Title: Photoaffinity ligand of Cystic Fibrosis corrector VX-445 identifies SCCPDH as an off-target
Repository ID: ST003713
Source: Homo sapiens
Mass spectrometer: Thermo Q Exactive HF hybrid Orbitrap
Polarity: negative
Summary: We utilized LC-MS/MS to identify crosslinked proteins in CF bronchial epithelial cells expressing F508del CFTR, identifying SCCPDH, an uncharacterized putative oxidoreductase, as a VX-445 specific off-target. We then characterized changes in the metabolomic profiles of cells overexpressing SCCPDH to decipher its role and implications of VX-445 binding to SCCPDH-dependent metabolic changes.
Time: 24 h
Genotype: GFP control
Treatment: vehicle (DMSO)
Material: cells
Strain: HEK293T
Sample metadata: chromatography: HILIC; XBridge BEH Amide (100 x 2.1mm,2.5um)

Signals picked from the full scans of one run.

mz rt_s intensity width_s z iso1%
74.025 470 3.9e4 7 - -
481.012 470 2.7e4 5 - -
353.037 470 2.5e4 7 - -
235.003 470 3.9e4 9 - -
299.016 471 3.2e4 8 - -
214.033 471 4.8e4 10 - -
343.995 471 2.6e4 6 - -
511.079 471 2.4e4 7 - -
191.019 471 1.6e5 9 - -
286.974 472 1.1e5 8 1 11
187.941 472 5.2e4 19 - -
153.000 472 3.5e4 4 - -
436.060 472 3.0e4 4 - -
414.078 473 8.7e4 3 1 14
491.094 473 3.8e4 3 - -
415.041 473 3.8e4 3 - -
231.023 474 2.8e4 5 - -
236.015 474 2.5e4 5 - -
243.027 475 2.8e4 6 - -
118.050 476 6.2e4 7 - -
403.149 476 5.7e4 6 - -
963.988 476 2.5e4 4 1 31
963.486 477 2.6e4 6 - -
217.083 477 4.3e4 4 - -
96.969 478 1.4e5 16 - -
113.035 478 3.8e4 6 - -
559.204 478 3.8e4 4 - -
388.149 478 2.7e4 4 - -
370.088 478 5.6e4 6 1 14
199.033 478 2.7e4 6 - -
303.104 478 1.2e5 5 1 13
195.007 478 4.7e4 2 - -
213.017 478 2.5e4 7 - -
354.072 479 3.3e4 6 - -
195.008 480 7.6e4 4 - -
88.040 481 2.4e4 5 - -
359.169 483 2.5e4 5 - -
136.862 483 2.3e4 16 - -
242.076 486 2.3e4 4 - -
383.114 486 5.9e4 5 - -
131.082 487 1.3e5 5 1 6
190.928 487 4.9e4 24 - -
91.030 487 2.6e4 29 - -
174.088 487 1.0e5 5 - -
146.965 488 5.5e4 8 - -
132.867 488 8.7e4 17 - -
203.067 489 3.4e4 6 - -
134.865 489 3.0e4 17 - -
134.864 490 4.7e4 17 - -
238.994 491 6.2e4 4 - -
365.002 491 3.5e4 3 - -
408.044 491 2.9e4 3 - -
282.036 491 3.5e4 3 - -
386.062 492 9.4e4 3 1 9
343.020 492 2.3e5 3 1 6
78.959 492 1.6e5 6 - -
270.932 492 5.0e4 8 - -
500.072 492 4.7e4 3 - -
138.984 493 1.2e5 3 - -
173.010 493 2.6e4 7 - -
521.132 493 2.1e5 4 1 16
106.040 493 5.8e4 1 - -
807.158 493 2.4e4 3 - -
306.065 494 9.5e4 2 - -
334.997 494 3.4e4 14 - -
202.997 494 4.8e4 4 - -
306.053 494 2.5e4 2 - -
686.143 495 5.0e4 7 - -
306.061 495 3.8e4 5 - -
785.175 495 2.4e4 5 - -
920.246 495 3.9e4 4 - -
431.016 495 3.2e4 13 - -
306.099 495 2.4e4 3 - -
138.984 496 1.8e5 1 - -
299.016 496 3.2e4 12 - -
191.019 496 2.3e5 4 - -
302.991 496 2.5e4 13 - -
187.941 496 4.9e4 23 - -
231.931 496 1.8e5 23 1 7
128.034 497 2.1e5 2 1 7
635.143 497 1.4e5 7 1 23
161.045 497 1.4e5 1 - -
309.076 497 1.1e5 7 - -
202.997 497 8.0e4 4 - -
317.007 497 4.1e4 11 - -
168.981 497 3.8e4 3 - -
381.019 497 2.9e4 14 - -
273.017 497 2.8e4 6 - -
112.985 497 2.1e5 2 - -
78.959 497 1.9e5 3 - -
76.521 497 1.2e5 7 - -
273.092 497 3.4e4 7 - -
667.080 497 2.8e4 4 - -
427.004 497 2.4e4 4 - -
406.002 497 9.8e4 5 - -
474.059 497 5.9e4 4 - -
447.004 497 4.2e4 5 - -
354.993 497 2.7e4 3 - -
201.001 497 2.7e4 11 - -
331.022 497 2.5e4 12 - -
111.008 497 3.0e4 2 - -
272.089 498 2.5e5 6 - -
76.521 498 6.3e4 7 - -
254.078 498 3.0e4 6 - -
232.931 498 2.7e4 13 - -
131.045 498 2.3e4 8 - -
404.053 498 9.4e4 6 - -
166.974 498 9.3e4 5 - -
476.074 498 6.2e4 3 - -
285.000 498 4.9e4 13 - -
120.993 498 3.6e4 7 - -
666.073 498 2.8e4 4 - -
657.125 498 2.4e4 3 - -
307.074 498 1.7e5 7 - -
288.066 498 5.8e4 6 - -
267.010 498 4.8e4 11 - -
278.981 498 4.4e4 7 - -
128.996 498 2.7e4 4 - -
235.003 498 5.9e4 11 - -
228.996 498 3.6e4 11 - -
261.003 499 5.2e4 7 - -
94.995 499 4.9e4 4 - -
168.980 499 4.1e4 5 - -
204.033 499 3.5e4 4 - -
99.009 499 3.1e4 5 - -
390.029 499 3.0e4 7 - -
289.011 499 2.5e4 1 - -
417.000 499 2.5e4 4 - -
351.070 499 1.4e5 4 - -
359.996 499 4.9e4 4 - -
141.018 499 3.6e4 2 - -
361.996 499 2.6e4 3 - -
277.973 499 2.5e4 6 - -
311.169 499 2.3e4 4 - -
374.114 499 7.1e4 4 - -
175.072 499 6.8e4 4 - -
700.157 499 6.1e4 3 - -
185.006 499 4.0e4 8 - -
117.928 499 3.6e4 7 - -
159.077 499 2.6e4 3 - -
449.007 499 2.6e4 6 - -
387.026 499 2.6e4 7 - -
311.000 499 2.4e4 10 - -
138.984 499 2.4e5 5 - -
302.052 499 1.2e5 6 1 13
102.056 499 6.6e4 5 - -
125.023 499 5.5e4 5 - -
675.123 499 5.3e4 3 - -
349.013 499 4.5e4 1 - -
220.987 499 4.1e4 14 - -
367.003 499 4.0e4 10 - -
211.005 499 3.9e4 7 - -
399.010 499 3.4e4 12 - -
355.020 499 3.3e4 6 - -
424.032 499 3.1e4 4 - -
192.023 499 3.0e4 6 - -
481.013 499 2.5e4 5 - -
167.996 500 1.2e5 3 - -
367.105 500 6.7e4 4 - -
247.093 500 4.3e4 4 - -
111.008 500 4.0e4 3 - -
240.051 500 2.9e4 4 - -
286.996 500 2.6e4 9 - -
418.183 500 1.7e5 4 1 23
277.033 500 1.2e5 4 - -
249.055 500 8.2e4 4 - -
291.049 500 3.5e4 4 - -
188.981 500 3.1e4 13 - -
344.032 500 2.8e4 2 - -
160.043 500 2.3e4 5 - -
526.119 500 2.5e5 3 1 18
87.009 500 1.1e5 5 - -
153.000 500 8.0e4 7 - -
185.056 500 6.6e4 4 - -
168.990 500 6.4e4 5 - -
652.212 500 4.6e4 3 - -
697.104 500 4.4e4 3 - -
110.984 500 4.3e4 4 - -
273.979 500 4.1e4 4 - -
330.054 500 2.7e4 4 - -
101.024 500 2.5e4 4 - -
426.035 500 2.4e4 6 - -
449.105 500 2.4e4 4 - -
347.053 501 8.4e4 4 - -
572.258 501 5.2e4 4 1 44
118.050 501 4.6e4 8 - -
96.960 501 4.2e4 6 - -
396.046 501 3.8e4 4 - -
145.061 501 3.2e4 4 - -
86.516 501 3.2e4 4 - -
463.022 501 2.5e4 12 - -
229.011 501 1.9e5 2 - -
229.083 501 1.0e5 4 1 13
114.055 501 9.3e4 4 - -
390.870 501 3.0e4 10 - -
90.010 501 6.4e4 141 - -
201.135 501 3.7e4 5 - -
276.092 501 2.9e4 3 - -
598.247 501 2.8e4 3 - -
217.012 501 2.6e4 8 - -
249.019 501 2.3e4 11 - -
293.081 501 1.8e5 3 1 14
135.029 501 8.9e4 13 - -
308.099 501 7.3e4 3 1 18
445.981 501 5.1e4 4 - -
252.994 501 3.9e4 14 - -
550.131 501 2.5e4 2 - -
132.029 502 1.3e5 1 - -
195.050 502 9.1e4 7 - -
170.990 502 9.1e4 13 - -
193.035 502 6.7e4 4 - -
115.003 502 5.4e4 17 - -
715.102 502 5.0e4 4 - -
216.099 502 3.1e4 3 - -
275.089 502 2.4e5 3 - -
229.011 502 2.1e5 2 1 6
693.120 502 9.2e4 4 1 25
444.033 502 6.6e4 4 - -
242.052 502 5.9e4 7 - -
518.069 502 4.9e4 5 - -
482.031 502 4.4e4 4 - -
409.067 502 3.1e4 3 - -
94.005 502 2.5e4 267 - -
688.173 502 2.5e4 2 - -
414.043 502 1.8e5 5 1 13
128.034 502 1.4e5 5 - -
466.014 502 3.0e4 4 1 32
233.078 502 1.1e5 4 1 13
152.996 503 2.6e4 19 - -
174.955 503 1.3e5 35 - -
94.995 503 3.3e4 11 - -
88.040 504 6.9e4 2 - -
387.114 504 3.4e4 9 - -
670.093 504 4.0e4 5 1 27
88.040 505 8.0e4 1 - -
391.016 506 3.2e4 6 1 16
168.042 506 1.7e5 1 - -
91.030 507 2.5e4 12 - -
236.023 507 1.3e5 6 - -
88.040 507 1.1e5 3 - -
122.984 509 2.3e4 10 - -
174.955 510 1.3e5 3 - -
337.056 510 2.8e4 6 - -
191.019 511 1.5e5 5 - -
132.867 512 7.1e4 10 - -
497.972 512 2.6e4 3 - -
134.864 512 4.7e4 39 - -
421.005 513 8.5e4 4 1 12
378.012 513 4.3e4 11 - -
444.033 513 4.8e4 7 - -
134.865 513 3.1e4 37 - -
595.949 513 3.0e4 11 - -
132.867 513 8.8e4 32 - -
693.926 513 3.5e4 10 - -
136.862 513 2.5e4 9 - -
280.035 514 9.0e4 9 - -
475.989 514 1.1e5 9 - -
671.944 514 5.3e4 7 - -
791.904 514 2.7e4 8 - -
542.797 514 2.5e4 9 - -
573.967 514 1.1e5 8 - -
196.894 515 1.7e5 3 - -
178.884 515 5.7e4 11 - -
444.820 515 3.7e4 12 - -
158.925 516 2.1e5 5 - -
196.950 516 4.4e4 7 - -
706.814 516 4.0e4 7 - -
804.792 516 2.5e4 6 - -
889.881 516 2.4e4 6 - -
512.823 516 2.4e4 6 - -
196.894 516 1.7e5 3 - -
488.877 516 1.6e5 6 - -
769.922 516 3.6e4 6 - -
268.983 516 2.6e4 9 - -
836.344 516 2.3e4 6 - -
867.899 516 2.3e4 5 - -
168.042 516 2.0e5 3 - -
510.859 516 1.1e5 9 - -
98.974 516 6.1e4 8 - -
586.854 516 5.9e4 6 - -
80.963 517 3.8e4 7 - -
294.927 517 3.2e4 7 - -
229.011 517 2.7e4 2 - -
261.073 517 2.0e5 7 - -
314.905 517 1.7e5 17 - -
259.022 517 7.2e4 5 1 10
356.999 518 3.2e4 6 - -
608.837 518 5.9e4 9 - -
198.917 518 3.0e4 38 - -
112.985 519 1.8e5 3 - -
445.017 520 1.6e5 6 - -
630.819 520 3.8e4 14 - -
542.994 520 4.0e4 6 - -
348.043 521 4.8e4 6 1 14
532.841 522 4.6e4 18 - -
411.021 523 1.5e5 6 - -
106.041 523 5.9e4 1 - -
314.048 523 2.9e4 5 - -
168.042 523 1.1e5 8 - -
152.001 523 3.3e4 5 - -
216.928 524 9.8e4 51 - -
434.864 524 3.9e4 29 - -
275.089 525 5.3e4 5 - -
174.955 526 1.1e5 15 - -
196.894 526 8.7e4 11 - -
326.989 527 4.6e4 7 - -
219.062 528 5.6e4 6 - -
229.012 528 1.2e5 7 1 5
133.013 529 2.4e5 9 - -
318.076 530 6.4e4 5 1 11
336.887 530 3.7e4 28 - -
164.956 530 5.7e4 38 - -
246.073 533 6.1e4 5 - -
112.985 534 2.2e5 35 - -
426.013 534 5.1e4 5 - -
191.019 535 1.4e5 9 - -
321.130 535 8.9e4 6 - -
253.050 535 3.3e4 5 - -
419.107 535 3.3e4 6 1 16
273.038 537 6.2e4 12 1 11
174.040 537 3.5e4 9 - -
187.119 537 2.7e4 5 - -
398.026 540 6.7e4 7 - -
405.092 543 1.9e5 6 1 12
308.118 544 5.4e4 5 1 12
173.104 545 1.6e5 1 - -
194.946 545 1.5e5 7 - -
93.046 546 3.4e4 7 - -
252.039 547 5.5e4 9 - -
274.021 547 2.6e4 9 - -
489.017 547 2.4e4 8 - -
467.035 547 2.8e4 7 - -
391.040 547 2.8e4 6 - -
191.019 548 2.1e5 15 - -
131.082 548 1.7e5 6 1 6
343.126 548 2.4e4 5 - -
271.081 548 2.3e4 6 - -
210.028 550 5.3e4 10 - -
280.104 550 3.1e4 5 - -
247.057 550 1.6e5 6 1 9
229.046 550 5.0e4 6 - -
106.040 551 6.6e4 2 - -
450.173 552 5.8e4 5 1 16
94.995 552 2.3e4 68 - -
231.027 552 5.6e4 6 - -
356.999 555 9.3e4 27 - -
322.044 555 1.9e5 7 - -
420.022 555 4.3e4 8 1 13
278.993 556 2.4e4 7 - -
338.988 556 2.9e4 6 - -
241.012 557 1.2e5 5 - -
191.019 557 1.9e5 3 - -
460.028 557 4.8e4 7 - -
145.098 558 1.8e5 1 - -
422.088 559 9.2e4 6 1 18
267.072 559 2.5e4 27 - -
378.981 559 2.7e4 21 - -
191.019 559 2.3e5 6 - -
194.946 560 1.6e5 33 - -
176.935 560 9.3e4 17 - -
476.958 560 2.5e4 19 - -
115.003 560 3.5e4 10 - -
121.040 560 2.9e4 109 - -
195.050 561 2.2e5 9 1 8
135.029 561 3.8e4 6 - -
116.928 561 1.2e5 10 - -
213.085 561 3.3e4 6 - -
112.985 562 2.3e5 8 - -
291.007 562 2.3e4 96 - -
171.006 563 1.5e5 3 1 4
225.099 563 4.0e4 5 1 14
392.013 564 3.7e4 5 1 19
294.036 564 2.7e4 5 - -
174.955 564 1.6e5 38 - -
191.019 564 2.5e5 2 - -
489.990 564 2.8e4 6 1 26
370.031 565 2.9e4 5 - -
371.015 566 4.4e4 6 - -
106.040 567 8.6e4 2 - -
131.082 567 5.2e4 7 - -
187.941 567 3.2e4 94 - -
174.955 568 1.7e5 11 - -
334.126 569 3.7e4 4 1 15
258.038 572 2.3e5 5 - -
112.985 572 2.1e5 12 - -
116.928 572 9.7e4 9 - -
191.019 574 1.7e5 9 - -
549.168 575 4.4e4 6 - -
784.152 576 3.0e4 7 - -
176.935 577 8.6e4 32 - -
387.010 579 2.7e4 10 - -
216.928 579 7.8e4 33 - -
289.033 580 1.3e5 8 1 8
194.946 580 1.6e5 19 - -
112.985 581 2.0e5 1 - -
174.955 582 1.8e5 7 - -
89.024 584 2.5e5 3 - -
116.928 584 9.9e4 22 - -
191.019 584 1.9e5 3 - -
95.025 584 3.2e4 124 - -
